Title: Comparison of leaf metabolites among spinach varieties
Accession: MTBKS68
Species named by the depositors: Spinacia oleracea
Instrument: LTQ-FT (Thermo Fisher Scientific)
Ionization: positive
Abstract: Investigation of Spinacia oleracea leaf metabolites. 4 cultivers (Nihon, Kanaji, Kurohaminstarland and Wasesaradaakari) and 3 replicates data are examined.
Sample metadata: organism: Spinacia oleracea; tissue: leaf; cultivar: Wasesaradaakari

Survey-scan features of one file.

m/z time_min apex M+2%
641.271 56.46 5.1e3 -
405.215 56.46 3.7e3 -
405.701 56.46 3.2e3 -
609.243 56.51 8.3e3 -
309.998 56.54 2.9e4 -
304.637 56.54 8.9e3 -
810.936 56.57 1.9e4 -
1361.766 56.57 7.4e3 -
223.453 56.57 4.4e3 -
376.043 56.63 4.6e4 -
189.018 56.63 1.3e4 -
540.620 56.63 9.3e3 -
378.020 56.67 5.5e3 -
539.623 56.70 7.9e3 -
304.637 56.73 7.5e3 -
379.034 56.88 3.5e3 -
